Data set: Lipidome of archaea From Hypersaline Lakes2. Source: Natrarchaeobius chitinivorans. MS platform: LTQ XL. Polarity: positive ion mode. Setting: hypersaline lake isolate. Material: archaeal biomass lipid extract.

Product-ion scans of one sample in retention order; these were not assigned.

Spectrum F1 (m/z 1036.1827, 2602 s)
<peaks>
879.826 (100)
1015.809 (98)
941.870 (66)
880.814 (25)
1016.873 (25)
982.733 (21)
879.005 (16)
947.059 (14)
942.775 (13)
940.948 (11)
878.034 (9)
1017.990 (8)
309.144 (7)
291.195 (7)
967.821 (5)
881.878 (4)
997.700 (3)
939.758 (3)
515.501 (3)
943.766 (2)
968.821 (2)
292.065 (2)
310.101 (2)
947.746 (1)
293.203 (1)
1018.737 (1)
861.819 (1)
311.173 (1)
1013.858 (1)
628.496 (1)
</peaks>

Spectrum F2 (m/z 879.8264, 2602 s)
<peaks>
725.041 (100)
725.853 (79)
374.408 (77)
805.795 (71)
724.009 (62)
861.641 (59)
358.311 (53)
804.959 (44)
528.478 (32)
428.518 (31)
806.761 (28)
357.068 (26)
211.185 (18)
339.722 (18)
529.639 (17)
445.145 (17)
359.403 (16)
580.634 (15)
598.635 (15)
599.593 (15)
581.513 (14)
506.703 (13)
859.377 (13)
579.557 (13)
728.185 (12)
803.899 (12)
183.083 (11)
597.434 (10)
527.653 (10)
436.300 (9)
562.610 (9)
340.923 (9)
437.420 (8)
372.796 (8)
511.482 (7)
212.221 (6)
</peaks>

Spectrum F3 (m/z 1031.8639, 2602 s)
<peaks>
877.759 (100)
1013.782 (85)
939.761 (57)
878.750 (24)
1014.824 (20)
940.860 (15)
291.079 (6)
309.207 (6)
995.611 (5)
803.666 (2)
859.829 (2)
996.752 (1)
</peaks>

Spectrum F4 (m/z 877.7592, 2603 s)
<peaks>
723.636 (100)
373.334 (80)
803.645 (66)
527.489 (30)
357.309 (27)
859.710 (21)
505.542 (20)
804.718 (18)
211.090 (16)
579.591 (16)
724.627 (15)
337.301 (14)
509.571 (11)
597.451 (11)
443.521 (9)
409.001 (8)
183.226 (6)
374.289 (6)
524.467 (6)
705.565 (5)
453.696 (4)
860.893 (4)
389.316 (3)
281.068 (3)
528.689 (3)
319.367 (3)
523.563 (3)
197.101 (3)
355.298 (3)
347.324 (2)
225.228 (2)
409.671 (2)
263.321 (2)
510.457 (2)
491.487 (2)
253.141 (2)
</peaks>

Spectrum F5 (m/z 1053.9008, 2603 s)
<peaks>
899.962 (100)
900.929 (55)
961.755 (37)
1035.880 (35)
1053.898 (21)
1036.832 (19)
962.774 (19)
331.047 (18)
825.951 (16)
1051.230 (12)
902.013 (9)
745.912 (6)
826.867 (6)
963.795 (4)
1052.031 (4)
1037.793 (4)
746.973 (3)
979.950 (2)
881.908 (2)
773.621 (1)
257.076 (1)
882.886 (1)
313.157 (1)
827.865 (1)
349.117 (1)
703.497 (1)
</peaks>

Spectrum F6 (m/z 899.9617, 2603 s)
<peaks>
745.878 (100)
746.863 (50)
527.570 (9)
881.876 (8)
825.885 (7)
882.831 (7)
747.965 (6)
457.358 (4)
843.684 (3)
528.616 (2)
807.986 (1)
826.901 (1)
844.932 (1)
</peaks>

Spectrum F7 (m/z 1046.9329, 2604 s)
<peaks>
966.373 (100)
1001.787 (92)
967.323 (86)
958.135 (45)
553.412 (42)
993.519 (34)
1002.893 (25)
1027.407 (25)
1040.327 (23)
454.323 (21)
384.231 (20)
1013.734 (18)
554.506 (13)
383.295 (13)
367.416 (12)
968.222 (11)
765.551 (11)
1004.860 (10)
406.425 (9)
515.394 (8)
666.476 (8)
990.805 (8)
555.447 (8)
1019.183 (6)
864.508 (6)
766.677 (6)
896.687 (6)
1031.375 (6)
537.465 (6)
312.201 (6)
1028.973 (6)
663.428 (5)
937.839 (5)
1029.821 (5)
894.374 (5)
1044.958 (4)
</peaks>

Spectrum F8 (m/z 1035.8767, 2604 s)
<peaks>
878.897 (100)
879.825 (93)
1015.766 (88)
1014.691 (83)
940.981 (60)
941.787 (49)
1016.766 (21)
880.836 (20)
940.272 (20)
942.689 (14)
877.953 (13)
309.212 (10)
291.018 (8)
1017.844 (5)
996.695 (4)
967.761 (3)
997.684 (3)
881.834 (2)
310.129 (2)
292.026 (2)
968.831 (2)
943.889 (1)
293.128 (1)
861.695 (1)
1033.834 (1)
860.785 (1)
804.844 (1)
</peaks>

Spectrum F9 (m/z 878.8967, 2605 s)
<peaks>
724.667 (100)
805.803 (67)
804.801 (62)
725.710 (51)
374.361 (49)
528.436 (49)
373.262 (48)
357.297 (41)
527.417 (35)
723.696 (31)
861.953 (29)
427.496 (26)
579.418 (25)
358.263 (22)
580.597 (20)
598.561 (19)
211.203 (18)
581.646 (18)
860.744 (18)
505.548 (14)
803.456 (13)
523.533 (12)
599.620 (11)
212.069 (11)
506.579 (10)
436.510 (9)
804.127 (7)
338.369 (7)
507.523 (7)
597.770 (7)
340.391 (6)
704.533 (6)
410.490 (5)
529.338 (5)
325.272 (5)
247.190 (4)
</peaks>

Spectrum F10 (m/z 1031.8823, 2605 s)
<peaks>
877.852 (100)
1013.779 (80)
939.773 (59)
878.807 (20)
1014.758 (17)
940.774 (10)
309.158 (7)
291.119 (6)
995.644 (4)
803.825 (2)
859.801 (2)
723.706 (1)
996.798 (1)
</peaks>

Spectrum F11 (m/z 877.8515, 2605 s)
<peaks>
723.726 (100)
803.797 (58)
373.248 (40)
527.506 (37)
211.081 (26)
339.396 (20)
859.656 (17)
357.356 (16)
724.825 (14)
804.776 (13)
579.626 (13)
597.514 (12)
505.425 (10)
528.550 (9)
491.413 (7)
337.371 (7)
197.162 (7)
319.379 (7)
443.998 (6)
509.404 (5)
374.314 (5)
705.517 (5)
355.360 (4)
443.173 (4)
860.724 (4)
435.480 (3)
428.477 (3)
453.272 (3)
229.159 (3)
722.996 (3)
239.253 (2)
183.206 (2)
523.861 (2)
510.196 (1)
665.365 (1)
598.594 (1)
</peaks>

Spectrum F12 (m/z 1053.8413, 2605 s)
<peaks>
899.817 (100)
900.877 (60)
1035.901 (41)
961.868 (40)
1053.842 (25)
1036.929 (22)
962.899 (19)
331.051 (19)
825.776 (16)
1051.433 (14)
901.872 (9)
826.891 (8)
1050.820 (8)
745.913 (6)
746.874 (3)
963.971 (3)
1037.928 (3)
881.891 (2)
979.835 (2)
703.503 (2)
827.831 (1)
773.814 (1)
313.175 (1)
256.994 (1)
883.014 (1)
349.227 (1)
</peaks>
